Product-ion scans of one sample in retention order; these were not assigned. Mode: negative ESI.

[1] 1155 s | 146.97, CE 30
Ion m/z,Relative [%]
58.96,11
61.99,100
62.97,7
69.00,9
69.04,8
87.93,11
102.95,16
146.99,15

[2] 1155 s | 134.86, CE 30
Ion m/z,Relative [%]
51.40,3
51.80,3
61.54,3
65.43,3
66.00,3
79.96,3
120.45,3
134.86,100

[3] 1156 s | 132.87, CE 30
Ion m/z,Relative [%]
62.48,3
64.02,3
70.35,3
87.18,3
101.15,3
125.17,3
132.87,100

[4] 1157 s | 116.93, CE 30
Ion m/z,Relative [%]
99.93,21
116.93,100

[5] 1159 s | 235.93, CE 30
Ion m/z,Relative [%]
59.26,48
67.48,43
75.13,39
87.93,46
102.95,57
103.92,100
125.24,47
140.61,43
188.53,49
218.86,42
231.47,50

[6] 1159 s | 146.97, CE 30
Ion m/z,Relative [%]
53.96,7
58.83,6
59.45,6
61.99,100
87.93,8
102.95,21
146.99,12

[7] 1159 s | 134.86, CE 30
Ion m/z,Relative [%]
58.99,3
81.45,3
89.36,4
134.86,100

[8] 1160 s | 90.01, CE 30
Ion m/z,Relative [%]
64.93,4
70.72,3
73.05,3
78.73,3
79.36,4
87.53,3
90.01,100

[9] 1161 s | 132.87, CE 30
Ion m/z,Relative [%]
56.52,3
67.39,3
67.81,3
68.90,3
88.72,3
121.03,3
132.87,100

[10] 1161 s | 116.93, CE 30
Ion m/z,Relative [%]
52.16,4
56.67,4
60.97,4
99.93,28
116.93,100
117.02,5

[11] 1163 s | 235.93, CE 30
Ion m/z,Relative [%]
67.61,42
80.07,50
91.51,39
92.46,53
100.36,46
103.92,100
123.95,50
124.31,40
205.16,44
211.36,59

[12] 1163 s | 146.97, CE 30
Ion m/z,Relative [%]
50.25,7
58.96,10
60.72,6
61.99,100
68.17,6
69.00,9
83.62,7
87.92,7
102.95,9
131.26,7

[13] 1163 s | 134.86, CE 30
Ion m/z,Relative [%]
53.45,3
54.40,3
58.69,3
66.92,2
68.78,3
122.26,3
128.12,3
134.86,100

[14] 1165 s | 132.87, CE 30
Ion m/z,Relative [%]
54.03,3
81.21,3
90.71,3
100.15,3
106.38,3
131.16,3
132.87,100

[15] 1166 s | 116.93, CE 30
Ion m/z,Relative [%]
55.35,4
57.57,5
64.91,5
80.97,4
85.50,5
99.93,27
103.79,4
105.43,4
116.93,100

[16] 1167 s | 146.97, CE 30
Ion m/z,Relative [%]
61.99,100
68.88,6
73.33,7
102.95,13
112.12,6
139.14,7
146.99,8

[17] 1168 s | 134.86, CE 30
Ion m/z,Relative [%]
50.08,2
52.69,3
54.85,3
70.19,3
134.86,100

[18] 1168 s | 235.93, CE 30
Ion m/z,Relative [%]
60.78,33
91.44,34
96.09,33
103.92,100
127.48,30
143.30,31
146.94,67
211.12,37

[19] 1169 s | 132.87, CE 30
Ion m/z,Relative [%]
65.86,3
87.79,3
119.27,3
132.87,100

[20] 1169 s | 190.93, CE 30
Ion m/z,Relative [%]
58.96,13
61.72,7
65.84,6
84.20,7
85.03,11
87.01,15
102.95,100
110.10,6
111.01,36
146.94,16
170.99,12

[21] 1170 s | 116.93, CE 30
Ion m/z,Relative [%]
51.11,5
51.49,4
54.72,3
67.64,4
98.05,4
99.93,22
105.26,5
116.93,100

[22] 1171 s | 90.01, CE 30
Ion m/z,Relative [%]
54.37,3
64.22,3
72.66,3
86.04,3
90.01,100

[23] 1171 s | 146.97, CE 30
Ion m/z,Relative [%]
58.96,8
61.99,100
69.51,6
86.22,7
102.95,20
103.51,8
107.75,6

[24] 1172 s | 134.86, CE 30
Ion m/z,Relative [%]
54.38,3
59.03,3
67.69,3
68.11,3
94.87,3
97.34,3
134.86,100

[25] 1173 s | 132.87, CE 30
Ion m/z,Relative [%]
109.22,3
126.49,3
132.87,100

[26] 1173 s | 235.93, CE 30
Ion m/z,Relative [%]
51.03,42
63.25,40
67.57,39
102.95,66
103.44,47
103.92,100
146.94,53
218.05,46

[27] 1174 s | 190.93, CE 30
Ion m/z,Relative [%]
58.96,8
61.47,5
69.03,6
85.03,6
87.01,9
102.95,100
111.01,24
124.52,6
142.99,9
146.94,16
170.99,14

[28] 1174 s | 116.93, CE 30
Ion m/z,Relative [%]
61.20,4
80.61,3
81.57,3
99.93,25
116.93,100

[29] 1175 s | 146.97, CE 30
Ion m/z,Relative [%]
56.52,7
60.31,7
61.99,100
68.95,7
92.54,7
102.95,16
104.53,10
138.06,7
146.99,13

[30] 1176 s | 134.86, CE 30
Ion m/z,Relative [%]
71.26,3
134.86,100

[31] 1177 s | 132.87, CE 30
Ion m/z,Relative [%]
55.27,3
63.10,3
70.51,3
73.34,3
78.00,3
86.80,3
111.76,3
132.87,100

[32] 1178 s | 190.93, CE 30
Ion m/z,Relative [%]
55.49,6
58.96,9
60.74,6
77.79,7
84.12,6
85.03,8
87.01,10
87.93,8
102.95,100
111.01,25
146.94,18
149.88,7

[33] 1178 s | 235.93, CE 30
Ion m/z,Relative [%]
57.22,38
62.12,38
63.93,40
63.96,37
75.37,45
77.59,43
87.93,49
103.92,100
114.41,49
146.94,63
198.67,43

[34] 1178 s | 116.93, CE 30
Ion m/z,Relative [%]
50.16,4
60.12,4
66.28,4
73.03,5
75.82,5
87.79,4
99.93,32
116.93,100

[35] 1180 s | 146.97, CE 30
Ion m/z,Relative [%]
58.96,7
61.99,100
80.13,8
100.01,6
102.95,17
125.08,7
125.83,6
146.99,8

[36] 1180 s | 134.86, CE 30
Ion m/z,Relative [%]
55.86,3
63.40,3
117.18,3
118.85,3
134.86,100

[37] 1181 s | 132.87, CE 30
Ion m/z,Relative [%]
58.43,3
80.99,2
87.49,3
91.63,3
92.70,3
102.09,3
132.87,100

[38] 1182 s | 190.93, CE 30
Ion m/z,Relative [%]
54.13,6
58.96,7
66.67,6
85.03,8
87.01,14
93.34,6
102.91,6
102.95,100
111.01,25
116.23,7
142.99,9
146.94,21
170.99,8
173.37,6

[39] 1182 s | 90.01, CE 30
Ion m/z,Relative [%]
58.07,3
65.99,3
79.34,3
90.01,100

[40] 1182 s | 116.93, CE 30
Ion m/z,Relative [%]
60.65,4
73.03,5
99.93,25
116.93,100

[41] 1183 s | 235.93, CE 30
Ion m/z,Relative [%]
57.38,32
65.94,33
96.56,38
103.92,100
108.75,33
211.37,46
229.47,35

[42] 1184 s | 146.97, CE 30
Ion m/z,Relative [%]
50.76,7
61.99,100
80.13,6
102.95,9

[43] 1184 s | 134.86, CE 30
Ion m/z,Relative [%]
76.87,3
85.39,3
132.59,3
134.86,100

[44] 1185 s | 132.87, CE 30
Ion m/z,Relative [%]
53.69,3
132.87,100

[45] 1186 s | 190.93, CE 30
Ion m/z,Relative [%]
58.96,8
85.03,10
87.01,13
87.93,10
102.95,100
111.01,38
123.96,7
126.88,8
128.06,8
134.11,8
142.99,10
146.90,9
146.94,19
170.99,8

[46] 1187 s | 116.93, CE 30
Ion m/z,Relative [%]
66.95,3
92.64,3
93.61,5
99.93,21
116.93,100

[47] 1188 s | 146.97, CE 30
Ion m/z,Relative [%]
61.99,100
102.95,12
103.61,6
123.95,10
127.45,6
146.99,11

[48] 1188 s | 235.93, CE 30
Ion m/z,Relative [%]
53.20,52
53.49,50
59.52,45
66.70,48
70.78,47
73.89,51
80.45,51
103.92,100
135.10,57
178.00,59

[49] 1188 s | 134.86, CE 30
Ion m/z,Relative [%]
89.86,3
128.70,4
128.74,3
134.86,100

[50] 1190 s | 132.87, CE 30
Ion m/z,Relative [%]
52.89,3
54.03,3
132.87,100

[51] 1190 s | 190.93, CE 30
Ion m/z,Relative [%]
58.96,9
79.40,8
79.87,7
85.03,11
87.01,21
87.93,11
102.95,100
111.01,31
146.94,22
171.56,8

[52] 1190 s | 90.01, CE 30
Ion m/z,Relative [%]
75.10,3
90.01,100

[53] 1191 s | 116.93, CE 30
Ion m/z,Relative [%]
53.36,4
61.81,4
99.93,28
100.11,4
113.37,4
116.93,100

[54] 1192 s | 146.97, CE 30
Ion m/z,Relative [%]
58.36,6
61.99,100
69.00,10
86.09,6
102.95,16

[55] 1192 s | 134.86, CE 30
Ion m/z,Relative [%]
56.00,2
70.35,3
106.62,2
134.86,100

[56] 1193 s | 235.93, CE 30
Ion m/z,Relative [%]
50.68,33
50.84,34
75.95,38
76.79,36
82.80,41
83.06,35
96.32,35
101.10,36
102.76,35
103.92,100
119.23,34
139.34,51
211.37,72

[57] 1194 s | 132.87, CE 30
Ion m/z,Relative [%]
51.21,3
51.23,3
59.96,4
69.94,3
70.15,3
73.91,3
97.49,3
121.57,3
124.90,3
132.87,100

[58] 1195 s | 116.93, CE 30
Ion m/z,Relative [%]
55.59,4
56.75,4
62.99,4
66.27,5
89.93,4
90.01,5
99.93,27
102.43,4
105.35,5
116.93,100

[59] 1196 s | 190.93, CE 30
Ion m/z,Relative [%]
76.75,6
85.03,6
87.01,13
87.93,7
93.80,6
102.95,100
111.01,27
127.22,6
146.94,26
161.30,7

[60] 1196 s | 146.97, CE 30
Ion m/z,Relative [%]
52.49,6
56.50,6
57.50,6
61.99,100
75.28,6
98.32,6
102.95,14
109.41,6
135.32,6
146.99,6

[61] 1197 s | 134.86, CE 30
Ion m/z,Relative [%]
106.57,3
134.86,100

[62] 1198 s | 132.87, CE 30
Ion m/z,Relative [%]
50.77,2
72.12,3
73.24,3
132.87,100
133.04,3

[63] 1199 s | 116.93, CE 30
Ion m/z,Relative [%]
51.18,4
55.45,4
70.20,4
76.66,4
95.75,4
99.93,28
116.93,100

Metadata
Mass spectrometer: Thermo Q Exactive HF hybrid Orbitrap
Run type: pooled QC
Sample: chromatography: HILIC; XBridge BEH Amide (100 x 2.1mm,2.5um); material: HEK cells
Dataset: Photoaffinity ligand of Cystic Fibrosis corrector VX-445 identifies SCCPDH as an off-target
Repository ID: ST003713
